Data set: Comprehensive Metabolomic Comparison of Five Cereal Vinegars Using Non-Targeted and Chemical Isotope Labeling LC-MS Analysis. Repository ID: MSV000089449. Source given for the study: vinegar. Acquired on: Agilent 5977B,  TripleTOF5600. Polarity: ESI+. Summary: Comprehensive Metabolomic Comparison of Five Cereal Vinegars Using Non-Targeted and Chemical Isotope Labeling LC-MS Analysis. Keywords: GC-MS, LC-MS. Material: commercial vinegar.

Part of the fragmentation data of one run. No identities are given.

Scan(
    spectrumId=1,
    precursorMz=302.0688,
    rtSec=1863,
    masses=np.array([111.015,113.027,116.999,144.999,160.980,160.993,217.052,235.061,261.038,261.052]),
    heights=np.array([114,172,194,249,91,160,999,289,319,203])
)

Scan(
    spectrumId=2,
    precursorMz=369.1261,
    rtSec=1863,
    masses=np.array([149.022,151.013,166.929,167.010,169.022,210.999,238.919,238.991,256.934]),
    heights=np.array([294,289,57,113,43,80,321,999,88])
)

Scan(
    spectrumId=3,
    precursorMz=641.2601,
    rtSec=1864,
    masses=np.array([160.993,217.051,235.047,261.035,261.055,361.938,363.111]),
    heights=np.array([40,515,110,206,437,45,999])
)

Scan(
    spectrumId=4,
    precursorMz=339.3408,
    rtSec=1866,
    masses=np.array([57.071,57.936,60.085,84.961,124.988,135.116,165.010,192.066,294.113]),
    heights=np.array([73,222,151,268,217,113,998,135,999])
)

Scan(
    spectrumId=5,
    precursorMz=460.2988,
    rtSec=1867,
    masses=np.array([89.061,107.084,119.087,135.082,177.112,195.121,281.139,363.310,415.209,415.232]),
    heights=np.array([77,85,698,380,72,304,68,999,402,166])
)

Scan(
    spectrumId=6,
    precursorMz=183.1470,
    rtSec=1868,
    masses=np.array([56.946,67.937,77.036,77.043,96.937,97.966,97.972,98.983,105.034,115.051]),
    heights=np.array([627,257,319,137,716,154,308,362,266,999])
)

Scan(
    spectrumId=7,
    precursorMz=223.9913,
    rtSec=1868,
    masses=np.array([96.940,119.995,134.018,150.024,161.952,163.966,191.003,191.999,207.030,208.033]),
    heights=np.array([286,136,115,92,95,170,298,937,155,999])
)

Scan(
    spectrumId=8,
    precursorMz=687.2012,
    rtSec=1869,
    masses=np.array([73.053,148.064,358.071,430.099,431.116,432.084]),
    heights=np.array([337,53,248,363,999,727])
)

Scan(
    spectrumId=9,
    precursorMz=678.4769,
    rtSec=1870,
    masses=np.array([73.065,147.074,147.102,661.417,661.454]),
    heights=np.array([87,50,521,999,736])
)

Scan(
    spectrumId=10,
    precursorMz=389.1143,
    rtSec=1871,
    masses=np.array([73.048,129.055,207.032,209.008,248.981,251.975,267.001,268.003,281.046,356.070]),
    heights=np.array([106,99,126,84,92,162,250,273,244,999])
)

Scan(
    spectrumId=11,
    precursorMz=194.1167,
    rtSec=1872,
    masses=np.array([58.066,77.040,79.060,91.058,107.050,121.063,135.044,194.116]),
    heights=np.array([135,384,171,52,811,45,999,574])
)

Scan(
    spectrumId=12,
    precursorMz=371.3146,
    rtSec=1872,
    masses=np.array([73.049,129.055,178.967,222.936,248.987,250.968,265.022,266.999,281.052,355.068]),
    heights=np.array([246,106,95,143,137,440,157,999,139,436])
)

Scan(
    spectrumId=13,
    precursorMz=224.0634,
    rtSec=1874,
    masses=np.array([73.051,96.934,137.969,154.899,163.968,164.980,165.987,192.000,207.028,208.033]),
    heights=np.array([55,188,178,179,184,82,134,835,138,999])
)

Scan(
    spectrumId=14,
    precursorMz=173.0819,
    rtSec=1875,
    masses=np.array([71.062,72.939,76.021,88.021,90.907,100.951,103.037,129.032,131.932,158.063]),
    heights=np.array([335,509,462,249,473,200,336,677,304,999])
)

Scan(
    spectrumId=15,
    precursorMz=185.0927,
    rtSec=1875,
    masses=np.array([53.945,57.936,58.945,84.948,98.963,99.970,114.953]),
    heights=np.array([252,793,727,140,999,210,82])
)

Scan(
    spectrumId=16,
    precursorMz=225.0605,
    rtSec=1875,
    masses=np.array([77.043,95.080,105.034,150.953,162.949,166.985,168.100,192.999,209.030]),
    heights=np.array([105,58,138,73,76,87,77,999,699])
)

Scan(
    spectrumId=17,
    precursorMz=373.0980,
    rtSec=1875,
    masses=np.array([73.048,180.960,208.032,209.025,250.965,252.968,267.017,268.995,270.971,357.057]),
    heights=np.array([225,102,87,218,407,312,99,999,174,300])
)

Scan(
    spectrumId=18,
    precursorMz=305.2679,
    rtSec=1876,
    masses=np.array([57.075,59.052,71.089,84.959,91.055,117.091,222.873,287.242]),
    heights=np.array([302,999,281,184,350,72,100,226])
)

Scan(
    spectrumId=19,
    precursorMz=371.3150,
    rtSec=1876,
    masses=np.array([73.049,111.046,129.054,207.036,248.991,250.966,265.020,267.000,281.049,355.067]),
    heights=np.array([380,89,89,82,266,681,224,999,237,499])
)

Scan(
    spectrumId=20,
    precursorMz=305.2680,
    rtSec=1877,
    masses=np.array([57.072,57.081,59.050,59.056,71.083,91.053,92.061,178.972]),
    heights=np.array([547,298,860,202,999,879,126,352])
)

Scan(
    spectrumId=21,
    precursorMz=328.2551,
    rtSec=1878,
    masses=np.array([75.027,98.992,152.066,153.064,207.031,328.251]),
    heights=np.array([20,117,29,102,34,999])
)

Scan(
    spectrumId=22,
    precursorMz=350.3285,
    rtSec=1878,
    masses=np.array([71.083,72.083,81.071,171.117,279.088,321.316,350.334]),
    heights=np.array([85,97,48,105,179,72,999])
)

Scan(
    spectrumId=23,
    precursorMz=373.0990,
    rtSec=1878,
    masses=np.array([73.047,252.962,252.982,266.995,267.025,268.989,281.050,283.041,355.290,357.069]),
    heights=np.array([370,519,261,553,384,999,197,237,332,932])
)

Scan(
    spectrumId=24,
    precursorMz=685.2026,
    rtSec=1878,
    masses=np.array([207.032,341.025,342.015,355.067,356.064,400.982,429.086,429.107,430.086,685.207]),
    heights=np.array([264,325,452,317,231,245,396,190,476,999])
)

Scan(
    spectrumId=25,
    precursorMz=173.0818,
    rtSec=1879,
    masses=np.array([55.936,70.053,71.062,76.021,88.013,88.022,90.903,103.036,131.922,131.932]),
    heights=np.array([110,164,185,213,92,138,999,422,169,112])
)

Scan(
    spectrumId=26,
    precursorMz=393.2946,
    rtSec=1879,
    masses=np.array([149.017,149.028,150.024,151.034]),
    heights=np.array([73,294,922,999])
)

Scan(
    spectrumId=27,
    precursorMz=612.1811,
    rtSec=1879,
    masses=np.array([221.091,223.076,267.001,268.998,355.072,357.066,357.084,402.993,579.164,612.180]),
    heights=np.array([97,156,267,129,283,196,148,105,94,999])
)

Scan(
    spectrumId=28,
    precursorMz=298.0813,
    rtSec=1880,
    masses=np.array([73.047,174.852,206.011,208.028,249.991,266.017,282.040,282.060]),
    heights=np.array([188,311,148,170,999,407,148,420])
)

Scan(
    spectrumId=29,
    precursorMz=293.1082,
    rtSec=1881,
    masses=np.array([91.057,101.056,149.021,210.911,247.054,293.108]),
    heights=np.array([273,66,269,96,138,999])
)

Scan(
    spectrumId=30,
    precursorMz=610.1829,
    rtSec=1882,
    masses=np.array([73.049,147.067,221.083,267.002,281.052,326.965,355.070,400.981,415.017,610.190]),
    heights=np.array([78,71,231,313,315,106,999,375,79,401])
)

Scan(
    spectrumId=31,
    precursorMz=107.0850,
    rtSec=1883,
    masses=np.array([50.015,51.029,56.969,65.040,77.040,80.057,91.053]),
    heights=np.array([165,55,59,375,511,104,999])
)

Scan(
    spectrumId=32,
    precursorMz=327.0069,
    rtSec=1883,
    masses=np.array([77.042,80.976,98.984,152.066,153.065,153.073,174.992,215.024,233.044,251.029]),
    heights=np.array([104,116,999,159,133,80,142,47,164,239])
)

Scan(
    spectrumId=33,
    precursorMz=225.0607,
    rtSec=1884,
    masses=np.array([83.926,97.940,133.015,166.983,178.984,190.988,192.002,192.996,193.006,209.030]),
    heights=np.array([52,56,65,361,75,104,52,495,65,999])
)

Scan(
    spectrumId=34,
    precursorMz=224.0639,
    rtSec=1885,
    masses=np.array([96.944,133.009,137.967,150.025,165.984,176.976,190.998,191.008,192.003,208.034]),
    heights=np.array([113,114,202,100,116,131,136,159,859,999])
)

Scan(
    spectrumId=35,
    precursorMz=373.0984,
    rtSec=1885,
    masses=np.array([73.048,250.985,252.957,252.978,267.008,268.992,269.006,283.050,357.051,357.071]),
    heights=np.array([373,440,775,168,605,757,475,667,250,999])
)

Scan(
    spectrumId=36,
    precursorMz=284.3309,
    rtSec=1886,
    masses=np.array([60.083,98.977,149.060,284.328]),
    heights=np.array([113,11,110,999])
)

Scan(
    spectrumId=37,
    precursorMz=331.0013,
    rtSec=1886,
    masses=np.array([98.981,98.988,313.037]),
    heights=np.array([999,154,820])
)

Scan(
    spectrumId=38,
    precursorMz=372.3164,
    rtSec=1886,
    masses=np.array([73.047,133.010,248.983,250.965,251.961,266.015,266.995,267.999,355.125,356.065]),
    heights=np.array([181,85,146,256,300,90,332,999,70,487])
)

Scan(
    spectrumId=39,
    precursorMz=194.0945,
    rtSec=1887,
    masses=np.array([58.071,77.041,79.055,107.048,135.041,152.054,179.078]),
    heights=np.array([106,522,80,810,999,123,53])
)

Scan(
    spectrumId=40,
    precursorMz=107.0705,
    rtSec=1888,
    masses=np.array([50.017,51.027,52.030,53.037,56.966,63.023,65.042,77.040,79.053,91.052]),
    heights=np.array([104,325,118,119,155,98,512,595,149,999])
)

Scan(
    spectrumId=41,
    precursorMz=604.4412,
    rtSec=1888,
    masses=np.array([73.066,147.099,227.126,305.248,587.415,604.439]),
    heights=np.array([64,485,320,175,999,676])
)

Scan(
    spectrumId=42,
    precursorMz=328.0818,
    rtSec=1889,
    masses=np.array([75.027,98.988,152.063,153.070,191.002,216.024,221.076,230.115,268.901,286.217]),
    heights=np.array([999,590,325,693,364,387,392,300,324,780])
)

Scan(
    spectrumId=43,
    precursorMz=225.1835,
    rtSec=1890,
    masses=np.array([73.047,77.041,103.052,116.998,164.967,166.064,192.000,192.998,208.029,209.031]),
    heights=np.array([213,97,56,135,267,71,154,999,40,521])
)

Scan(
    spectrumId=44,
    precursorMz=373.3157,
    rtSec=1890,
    masses=np.array([73.050,147.069,250.972,250.983,251.971,252.966,266.992,268.997,357.057,357.077]),
    heights=np.array([329,173,154,212,224,493,202,999,263,224])
)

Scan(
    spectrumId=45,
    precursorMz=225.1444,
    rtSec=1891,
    masses=np.array([116.003,116.997,133.016,162.959,164.964,164.976,177.971,193.000,193.013,209.028]),
    heights=np.array([166,208,178,147,99,346,514,746,160,999])
)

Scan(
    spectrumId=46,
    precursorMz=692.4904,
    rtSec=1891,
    masses=np.array([73.061,147.104,305.242,305.260,315.178,455.345,583.409,675.427,675.461,675.523]),
    heights=np.array([45,725,429,92,999,225,383,213,769,137])
)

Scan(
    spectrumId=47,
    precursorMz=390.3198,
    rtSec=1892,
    masses=np.array([73.047,250.977,252.961,267.995,268.986,269.000,283.059,355.284,357.067,373.102]),
    heights=np.array([123,157,189,315,237,775,266,335,999,216])
)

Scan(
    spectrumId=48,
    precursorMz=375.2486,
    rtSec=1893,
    masses=np.array([73.047,73.053,115.043,174.999,230.891,268.989,269.984,270.999,271.009,359.060]),
    heights=np.array([223,335,140,173,198,642,429,999,430,742])
)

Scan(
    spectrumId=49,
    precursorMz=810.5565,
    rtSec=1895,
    masses=np.array([133.087,291.244,793.516,793.548,810.550]),
    heights=np.array([41,73,195,20,999])
)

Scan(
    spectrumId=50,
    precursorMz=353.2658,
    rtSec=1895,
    masses=np.array([217.050,353.268]),
    heights=np.array([18,999])
)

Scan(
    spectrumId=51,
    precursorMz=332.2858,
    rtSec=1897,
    masses=np.array([58.070,80.974,91.055,98.982,207.030,240.248,240.269,272.876]),
    heights=np.array([135,105,999,77,224,121,814,193])
)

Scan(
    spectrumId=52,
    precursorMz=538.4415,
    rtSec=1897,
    masses=np.array([147.070,281.052,283.045,326.981,328.966,351.333,377.345,417.364,491.432,505.110]),
    heights=np.array([320,869,951,306,631,499,324,999,225,402])
)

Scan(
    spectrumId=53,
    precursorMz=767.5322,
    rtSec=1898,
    masses=np.array([133.083,247.204,291.229,292.224,750.483,750.530,767.528]),
    heights=np.array([11,103,32,64,180,51,999])
)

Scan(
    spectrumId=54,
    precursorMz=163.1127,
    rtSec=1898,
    masses=np.array([51.028,77.041,79.058,84.077,91.057,103.056,105.063,117.054,123.078,130.064]),
    heights=np.array([396,999,254,810,390,387,568,200,597,614])
)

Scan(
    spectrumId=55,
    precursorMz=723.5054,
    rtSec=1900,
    masses=np.array([85.101,90.065,133.087,193.126,291.225,292.232,310.186,706.457,706.497,706.508]),
    heights=np.array([44,46,56,268,329,638,340,256,999,128])
)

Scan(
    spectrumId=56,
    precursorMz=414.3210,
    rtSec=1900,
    masses=np.array([95.051,121.068,271.154]),
    heights=np.array([85,191,999])
)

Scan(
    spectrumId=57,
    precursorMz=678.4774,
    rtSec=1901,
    masses=np.array([89.062,133.083,177.112,247.206,291.218,291.232,535.326,661.406,661.449,678.471]),
    heights=np.array([80,108,59,172,48,143,131,57,619,999])
)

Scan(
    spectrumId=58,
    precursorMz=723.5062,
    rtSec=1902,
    masses=np.array([89.056,291.222,292.236,662.438,706.431,706.477,706.509]),
    heights=np.array([62,56,118,42,131,383,999])
)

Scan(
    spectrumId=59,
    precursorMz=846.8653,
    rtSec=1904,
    masses=np.array([69.036,69.040,155.066,195.058,241.102,786.328,788.674,815.309,846.872]),
    heights=np.array([291,363,882,122,408,981,737,999,903])
)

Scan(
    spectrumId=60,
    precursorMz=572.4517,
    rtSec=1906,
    masses=np.array([215.129,283.252,283.269,572.449]),
    heights=np.array([418,96,335,999])
)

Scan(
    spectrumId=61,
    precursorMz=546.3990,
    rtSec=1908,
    masses=np.array([133.084,165.098,177.111,209.119,247.200,291.224,291.242,403.232,529.363,529.385]),
    heights=np.array([184,224,347,205,344,403,350,888,980,999])
)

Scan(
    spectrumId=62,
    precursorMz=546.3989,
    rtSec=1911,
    masses=np.array([89.056,133.090,191.099,247.207,291.229,335.242,403.226,529.368,529.390,546.393]),
    heights=np.array([144,230,153,240,379,178,361,999,447,696])
)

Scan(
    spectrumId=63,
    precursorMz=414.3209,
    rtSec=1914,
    masses=np.array([71.089,121.066,133.085,165.093,209.111,247.212,271.158,291.235,397.315,414.315]),
    heights=np.array([122,205,239,199,150,163,999,212,124,189])
)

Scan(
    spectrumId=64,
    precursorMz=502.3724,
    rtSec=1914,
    masses=np.array([89.061,121.066,133.094,165.091,209.113,247.211,291.234,335.272,359.205,485.351]),
    heights=np.array([175,66,68,170,80,251,339,150,451,999])
)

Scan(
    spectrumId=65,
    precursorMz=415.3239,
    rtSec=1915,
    masses=np.array([91.057,119.085,121.064,122.075,185.111,257.266,272.160,295.197]),
    heights=np.array([108,958,396,349,77,136,999,437])
)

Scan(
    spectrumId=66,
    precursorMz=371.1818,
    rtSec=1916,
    masses=np.array([73.048,111.044,129.055,222.933,248.987,250.968,265.026,266.999,281.050,355.070]),
    heights=np.array([308,74,87,90,108,478,81,999,258,363])
)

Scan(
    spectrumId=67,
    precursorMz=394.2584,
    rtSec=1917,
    masses=np.array([71.086,88.113,89.065,102.132,149.027,150.031,151.027,217.060,261.030,377.269]),
    heights=np.array([274,76,153,82,397,548,999,240,919,474])
)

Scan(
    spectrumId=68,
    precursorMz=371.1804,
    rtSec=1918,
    masses=np.array([73.048,129.053,178.965,222.935,248.990,250.968,265.021,266.999,281.053,355.070]),
    heights=np.array([322,68,62,93,199,454,80,999,147,359])
)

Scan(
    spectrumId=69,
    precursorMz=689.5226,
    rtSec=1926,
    masses=np.array([89.062,133.083,134.092,221.140,503.283,503.309,504.277,504.304,504.325,689.527]),
    heights=np.array([35,59,34,31,55,143,28,65,174,999])
)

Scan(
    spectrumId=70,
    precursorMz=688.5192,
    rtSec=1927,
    masses=np.array([89.056,89.062,133.084,177.111,309.196,343.013,415.254,503.288,503.312,688.511]),
    heights=np.array([34,49,128,162,41,28,63,286,470,999])
)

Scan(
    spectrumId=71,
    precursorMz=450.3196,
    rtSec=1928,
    masses=np.array([358.307,404.304,450.320]),
    heights=np.array([333,399,999])
)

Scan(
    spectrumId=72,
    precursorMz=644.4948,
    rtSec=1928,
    masses=np.array([89.063,133.088,177.111,327.207,397.231,459.283,459.297,627.468,642.454,644.486]),
    heights=np.array([134,285,110,64,212,603,139,118,60,999])
)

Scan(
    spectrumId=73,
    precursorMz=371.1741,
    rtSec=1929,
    masses=np.array([73.049,149.046,222.936,248.979,248.997,250.967,265.018,267.000,281.052,355.070]),
    heights=np.array([305,57,120,85,76,446,194,999,175,461])
)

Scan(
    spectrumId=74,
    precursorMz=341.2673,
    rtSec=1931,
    masses=np.array([91.058,142.072,152.061,153.070,165.068,166.074,181.071,228.088,251.042,341.262]),
    heights=np.array([293,52,999,217,169,56,177,198,139,768])
)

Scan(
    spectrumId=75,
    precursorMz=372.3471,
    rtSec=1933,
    masses=np.array([73.050,222.939,250.955,251.959,266.013,266.998,268.000,282.050,355.104,356.069]),
    heights=np.array([301,172,183,365,188,433,999,194,136,515])
)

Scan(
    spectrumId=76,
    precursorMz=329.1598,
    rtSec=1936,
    masses=np.array([98.986,111.006,118.077,129.017,138.999,157.012,174.988,185.082,252.997,287.210]),
    heights=np.array([999,347,115,397,276,80,155,289,101,108])
)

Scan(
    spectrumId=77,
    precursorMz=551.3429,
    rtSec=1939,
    masses=np.array([89.063,93.078,103.059,105.071,121.067,133.086,251.152,382.331,419.344,551.340]),
    heights=np.array([104,46,48,380,35,82,225,123,129,999])
)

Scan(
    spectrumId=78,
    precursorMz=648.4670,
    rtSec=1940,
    masses=np.array([133.084,305.230,305.245,305.253,349.275,631.424,631.455,648.465]),
    heights=np.array([37,117,86,86,119,563,361,999])
)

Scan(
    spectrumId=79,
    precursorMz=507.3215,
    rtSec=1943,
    masses=np.array([105.068,313.091,379.149,379.164,507.322]),
    heights=np.array([69,38,126,65,999])
)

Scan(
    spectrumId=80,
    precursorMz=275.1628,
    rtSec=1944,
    masses=np.array([57.073,72.937,77.051,84.959,91.054,174.053,201.034,202.046,257.267]),
    heights=np.array([101,229,176,62,128,353,95,999,859])
)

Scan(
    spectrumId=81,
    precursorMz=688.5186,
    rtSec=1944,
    masses=np.array([89.062,133.084,133.090,177.110,177.125,257.244,343.023,431.089,671.473,671.515]),
    heights=np.array([246,235,52,151,60,400,168,94,999,323])
)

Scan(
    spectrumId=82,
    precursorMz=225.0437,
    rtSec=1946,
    masses=np.array([75.026,105.034,107.082,120.994,162.947,166.981,178.982,191.015,192.998,209.029]),
    heights=np.array([86,76,77,136,158,288,66,103,999,857])
)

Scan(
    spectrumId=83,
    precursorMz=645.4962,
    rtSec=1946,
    masses=np.array([89.065,133.082,177.113,257.235,628.436,628.457,628.477,645.488]),
    heights=np.array([21,13,15,54,113,113,85,999])
)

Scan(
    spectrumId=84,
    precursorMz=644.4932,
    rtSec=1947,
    masses=np.array([89.059,133.084,133.091,177.114,221.136,257.250,301.280,627.444,627.477,644.499]),
    heights=np.array([212,130,179,94,126,102,122,565,230,999])
)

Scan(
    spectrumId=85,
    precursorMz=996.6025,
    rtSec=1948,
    masses=np.array([105.069,251.148,373.226,477.297]),
    heights=np.array([312,991,294,999])
)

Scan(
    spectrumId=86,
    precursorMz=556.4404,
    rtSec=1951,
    masses=np.array([57.074,89.060,133.083,257.254,265.158,301.270,371.225,539.393,539.423,556.437]),
    heights=np.array([125,183,257,115,117,100,222,333,685,999])
)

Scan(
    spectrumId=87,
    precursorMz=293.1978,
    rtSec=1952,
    masses=np.array([85.026,91.054,149.018,149.025,165.069,201.043]),
    heights=np.array([63,999,70,285,116,448])
)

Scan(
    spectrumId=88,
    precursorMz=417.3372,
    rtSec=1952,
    masses=np.array([119.089,149.021,295.097,385.071]),
    heights=np.array([70,78,221,999])
)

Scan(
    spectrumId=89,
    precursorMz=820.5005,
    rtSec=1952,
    masses=np.array([133.086,147.073,225.127,251.143,329.197,595.349,699.380,699.416,803.462,820.498]),
    heights=np.array([83,49,84,53,65,66,71,161,415,999])
)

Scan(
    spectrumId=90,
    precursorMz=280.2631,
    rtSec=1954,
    masses=np.array([65.040,81.071,93.030,121.029,122.033,149.020,150.027,175.145,201.044,202.047]),
    heights=np.array([60,71,46,72,96,999,934,46,277,278])
)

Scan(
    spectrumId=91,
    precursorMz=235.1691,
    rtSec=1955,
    masses=np.array([57.075,67.053]),
    heights=np.array([999,361])
)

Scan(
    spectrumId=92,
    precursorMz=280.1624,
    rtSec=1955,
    masses=np.array([65.041,81.070,121.028,149.025,150.027,172.038,173.058,201.047,202.053]),
    heights=np.array([112,47,159,812,999,69,49,122,322])
)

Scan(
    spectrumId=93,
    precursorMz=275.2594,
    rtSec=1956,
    masses=np.array([57.075,201.041,202.048]),
    heights=np.array([159,399,999])
)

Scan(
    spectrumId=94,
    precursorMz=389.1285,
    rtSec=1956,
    masses=np.array([73.047,249.995,251.958,251.975,267.996,268.008,356.068,356.095]),
    heights=np.array([125,180,103,78,292,240,999,92])
)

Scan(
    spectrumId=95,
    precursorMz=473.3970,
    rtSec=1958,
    masses=np.array([319.303,336.316,428.335]),
    heights=np.array([999,318,926])
)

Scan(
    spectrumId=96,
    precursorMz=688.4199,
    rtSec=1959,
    masses=np.array([105.069,133.081,225.123,269.002,359.219,373.112,433.069,463.262,567.322,688.420]),
    heights=np.array([142,139,215,117,339,138,335,239,999,699])
)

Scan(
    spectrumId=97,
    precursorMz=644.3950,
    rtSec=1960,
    masses=np.array([105.072,133.076,221.139,251.146,419.243,459.297,523.297,523.322,627.365,644.404]),
    heights=np.array([154,112,58,92,999,250,415,133,146,480])
)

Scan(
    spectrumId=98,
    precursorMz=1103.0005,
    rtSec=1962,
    masses=np.array([69.030,155.070,241.110,259.112,327.148,413.185,499.217,585.246,603.279,1094.467]),
    heights=np.array([189,676,999,550,570,710,170,367,280,251])
)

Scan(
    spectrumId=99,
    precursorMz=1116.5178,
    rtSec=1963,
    masses=np.array([69.038,155.072,259.116,327.152,345.158]),
    heights=np.array([178,999,344,968,199])
)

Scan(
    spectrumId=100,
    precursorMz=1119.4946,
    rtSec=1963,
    masses=np.array([367.152,453.174,625.266,1119.496]),
    heights=np.array([40,30,158,999])
)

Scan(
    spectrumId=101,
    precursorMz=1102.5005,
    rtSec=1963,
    masses=np.array([155.072,241.097,241.116,259.118,327.149,345.150,413.163,517.227,689.300,1102.510]),
    heights=np.array([147,153,123,79,107,183,160,236,78,999])
)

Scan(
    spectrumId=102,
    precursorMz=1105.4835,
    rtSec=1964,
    masses=np.array([69.033,155.066,241.112,327.135,431.192,883.381,1059.488,1087.725,1096.989,1105.477]),
    heights=np.array([46,91,23,13,46,65,24,48,73,999])
)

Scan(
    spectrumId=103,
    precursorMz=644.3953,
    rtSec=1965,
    masses=np.array([105.070,165.094,177.108,315.184,419.244,459.282,523.306,627.375,627.457,644.389]),
    heights=np.array([179,149,77,459,737,176,939,218,133,999])
)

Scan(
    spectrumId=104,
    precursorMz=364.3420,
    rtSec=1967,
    masses=np.array([72.086,77.038,86.094,153.058,154.074,175.006,251.042,252.051]),
    heights=np.array([66,110,54,72,216,77,215,999])
)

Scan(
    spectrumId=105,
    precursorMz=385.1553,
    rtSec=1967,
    masses=np.array([57.035,57.071,93.073,239.076,268.089,273.020,281.061,295.086,324.332,339.356]),
    heights=np.array([114,114,146,234,247,999,190,195,476,626])
)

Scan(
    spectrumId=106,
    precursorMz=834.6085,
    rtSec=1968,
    masses=np.array([89.062,133.086,177.112,635.381,635.400,834.609]),
    heights=np.array([57,52,100,236,219,999])
)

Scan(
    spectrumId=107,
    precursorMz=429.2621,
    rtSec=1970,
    masses=np.array([303.315,321.319,338.335]),
    heights=np.array([57,117,999])
)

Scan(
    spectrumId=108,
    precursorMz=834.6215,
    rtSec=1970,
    masses=np.array([89.058,133.083,355.053,635.340,635.373,817.591,834.627]),
    heights=np.array([25,90,98,197,262,595,999])
)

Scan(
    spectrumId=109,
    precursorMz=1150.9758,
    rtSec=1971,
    masses=np.array([281.080,281.111,367.138,385.161,969.353,970.415,1055.442,1150.966]),
    heights=np.array([54,32,9,36,29,14,60,999])
)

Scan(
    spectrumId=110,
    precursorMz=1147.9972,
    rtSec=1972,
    masses=np.array([155.067,327.141,1148.007]),
    heights=np.array([33,192,999])
)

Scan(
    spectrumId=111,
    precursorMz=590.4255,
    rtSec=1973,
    masses=np.array([573.402]),
    heights=np.array([999])
)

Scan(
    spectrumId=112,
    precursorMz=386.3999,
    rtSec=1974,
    masses=np.array([80.945,85.064,340.336,341.089,368.376,368.401,386.400]),
    heights=np.array([33,11,160,240,95,119,999])
)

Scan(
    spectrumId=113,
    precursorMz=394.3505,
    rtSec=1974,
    masses=np.array([80.956,89.062,133.086,150.019,151.034,195.125,201.041,279.099,377.322]),
    heights=np.array([92,96,236,125,565,999,580,683,992])
)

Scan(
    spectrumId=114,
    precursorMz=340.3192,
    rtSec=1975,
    masses=np.array([67.055,80.949,81.072,91.057,107.081,340.318]),
    heights=np.array([606,666,999,353,765,682])
)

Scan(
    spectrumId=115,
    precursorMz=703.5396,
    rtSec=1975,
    masses=np.array([89.060,89.066,133.083,133.090,134.088,177.114,503.305,504.307,703.540]),
    heights=np.array([55,34,34,41,45,134,172,349,999])
)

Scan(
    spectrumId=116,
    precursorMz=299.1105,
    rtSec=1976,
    masses=np.array([67.060,73.050,81.067,191.988,209.021,209.032,250.984,267.009,281.039,283.047]),
    heights=np.array([151,135,119,146,114,114,795,539,199,999])
)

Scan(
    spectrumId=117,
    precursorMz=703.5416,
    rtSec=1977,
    masses=np.array([89.059,133.088,133.094,177.106,265.167,425.202,503.285,504.306,686.497,703.536]),
    heights=np.array([25,93,23,44,21,27,39,266,34,999])
)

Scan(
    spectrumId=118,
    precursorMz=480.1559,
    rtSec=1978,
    masses=np.array([190.999,207.038,223.068,265.017,266.992,281.044,281.062,297.089,355.063,371.110]),
    heights=np.array([120,999,476,566,568,917,462,100,109,168])
)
